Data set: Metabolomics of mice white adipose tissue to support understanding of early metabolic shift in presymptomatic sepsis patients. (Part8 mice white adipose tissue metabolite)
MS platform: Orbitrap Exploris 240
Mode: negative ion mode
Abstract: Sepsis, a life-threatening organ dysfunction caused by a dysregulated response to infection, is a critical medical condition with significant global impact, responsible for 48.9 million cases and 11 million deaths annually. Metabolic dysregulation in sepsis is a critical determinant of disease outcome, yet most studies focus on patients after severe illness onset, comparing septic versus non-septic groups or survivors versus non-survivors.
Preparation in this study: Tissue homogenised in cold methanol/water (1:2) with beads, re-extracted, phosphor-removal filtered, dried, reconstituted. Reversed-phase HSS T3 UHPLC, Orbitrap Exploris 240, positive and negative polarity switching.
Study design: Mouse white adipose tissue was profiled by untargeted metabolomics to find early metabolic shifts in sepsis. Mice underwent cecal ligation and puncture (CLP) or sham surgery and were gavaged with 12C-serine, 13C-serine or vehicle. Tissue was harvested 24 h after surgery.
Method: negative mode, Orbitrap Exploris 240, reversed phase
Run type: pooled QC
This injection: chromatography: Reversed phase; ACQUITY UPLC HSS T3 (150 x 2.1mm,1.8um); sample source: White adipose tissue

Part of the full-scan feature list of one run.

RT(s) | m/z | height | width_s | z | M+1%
332 | 141.936 | 5.0e4 | 5 | - | -
332 | 321.067 | 4.9e4 | 3 | - | -
332 | 274.062 | 4.9e4 | 3 | - | -
332 | 191.020 | 4.4e4 | 5 | - | -
332 | 203.074 | 4.3e4 | 3 | - | -
332 | 301.989 | 4.2e4 | 3 | - | -
332 | 316.018 | 3.8e4 | 3 | - | -
332 | 346.007 | 3.8e4 | 3 | - | -
332 | 482.142 | 3.6e4 | 3 | - | -
332 | 348.086 | 3.4e4 | 3 | - | -
332 | 142.944 | 3.2e4 | 5 | - | -
332 | 591.106 | 1.5e5 | 3 | 1 | 31
332 | 267.080 | 1.3e5 | 3 | - | -
332 | 399.083 | 1.2e5 | 4 | - | -
332 | 162.983 | 1.0e5 | 9 | - | -
332 | 512.122 | 1.0e5 | 3 | - | -
332 | 125.036 | 1.0e5 | 3 | - | -
332 | 639.247 | 9.2e4 | 3 | - | -
332 | 467.124 | 9.1e4 | 3 | - | -
332 | 511.133 | 8.2e4 | 3 | - | -
332 | 300.066 | 6.9e4 | 3 | - | -
332 | 110.976 | 5.3e4 | 4 | - | -
332 | 203.087 | 5.3e4 | 5 | - | -
332 | 508.009 | 4.5e4 | 3 | - | -
332 | 399.171 | 4.1e4 | 3 | - | -
333 | 367.945 | 1.6e5 | 3 | - | -
333 | 357.052 | 1.2e5 | 3 | - | -
333 | 316.038 | 1.0e5 | 5 | - | -
333 | 433.133 | 5.9e4 | 3 | - | -
333 | 272.047 | 5.8e4 | 4 | - | -
333 | 373.981 | 4.0e4 | 4 | - | -
333 | 442.156 | 3.4e4 | 3 | - | -
333 | 557.156 | 3.4e4 | 3 | - | -
333 | 505.079 | 2.1e5 | 3 | - | -
333 | 375.003 | 3.6e4 | 3 | - | -
334 | 550.111 | 2.1e5 | 3 | - | -
334 | 467.933 | 1.7e5 | 3 | - | -
334 | 301.970 | 1.3e5 | 3 | - | -
334 | 291.942 | 1.3e5 | 3 | - | -
334 | 426.090 | 1.0e5 | 3 | - | -
334 | 392.128 | 1.0e5 | 3 | - | -
334 | 254.976 | 9.1e4 | 3 | - | -
334 | 371.266 | 8.5e4 | 3 | - | -
334 | 306.999 | 6.5e4 | 3 | - | -
334 | 318.010 | 6.5e4 | 3 | - | -
334 | 495.050 | 5.8e4 | 3 | - | -
334 | 253.967 | 4.1e4 | 4 | - | -
334 | 117.056 | 3.3e4 | 3 | - | -
334 | 294.030 | 3.3e4 | 3 | - | -
335 | 256.955 | 1.2e5 | 70 | - | -
335 | 288.937 | 1.1e5 | 3 | - | -
335 | 143.935 | 1.1e5 | 38 | - | -
335 | 455.933 | 9.5e4 | 3 | - | -
335 | 355.000 | 8.6e4 | 3 | - | -
335 | 377.988 | 7.6e4 | 3 | - | -
335 | 300.962 | 7.6e4 | 3 | - | -
335 | 290.934 | 6.8e4 | 3 | - | -
335 | 321.972 | 6.5e4 | 3 | - | -
335 | 630.866 | 6.1e4 | 3 | - | -
335 | 366.952 | 5.8e4 | 4 | - | -
335 | 422.987 | 5.7e4 | 3 | - | -
335 | 324.914 | 5.6e4 | 3 | - | -
335 | 280.041 | 4.5e4 | 3 | - | -
335 | 426.930 | 3.9e4 | 3 | - | -
336 | 247.112 | 1.4e5 | 3 | - | -
336 | 172.830 | 9.1e4 | 55 | - | -
336 | 158.908 | 6.1e4 | 14 | - | -
336 | 174.829 | 3.8e4 | 52 | - | -
336 | 170.833 | 1.6e5 | 58 | - | -
336 | 197.808 | 1.0e5 | 14 | - | -
336 | 168.836 | 9.9e4 | 65 | - | -
336 | 134.988 | 8.7e4 | 67 | - | -
336 | 195.811 | 8.2e4 | 14 | - | -
336 | 133.907 | 7.9e4 | 4 | - | -
336 | 153.913 | 6.2e4 | 14 | - | -
336 | 119.908 | 5.3e4 | 3 | - | -
336 | 199.805 | 5.2e4 | 14 | - | -
336 | 179.936 | 5.1e4 | 39 | - | -
336 | 246.965 | 3.8e4 | 14 | - | -
337 | 146.935 | 4.1e4 | 27 | - | -
338 | 465.787 | 7.6e4 | 36 | - | -
338 | 143.884 | 3.9e4 | 31 | - | -
338 | 686.142 | 3.9e4 | 4 | - | -
338 | 258.146 | 3.7e4 | 3 | - | -
339 | 321.872 | 3.6e4 | 32 | - | -
340 | 293.114 | 1.8e5 | 3 | - | -
340 | 265.851 | 7.1e4 | 54 | - | -
340 | 223.840 | 4.0e4 | 49 | - | -
340 | 279.135 | 2.0e5 | 3 | - | -
341 | 187.109 | 5.7e4 | 3 | - | -
341 | 396.127 | 5.5e4 | 3 | - | -
341 | 207.976 | 5.1e4 | 87 | - | -
341 | 158.847 | 3.6e4 | 77 | - | -
342 | 123.902 | 1.5e5 | 82 | - | -
342 | 141.913 | 4.2e4 | 37 | - | -
343 | 257.819 | 8.4e4 | 34 | - | -
343 | 435.236 | 5.6e4 | 3 | - | -
343 | 171.879 | 3.4e4 | 21 | - | -
344 | 148.879 | 1.0e5 | 14 | - | -
344 | 185.884 | 5.2e4 | 67 | - | -
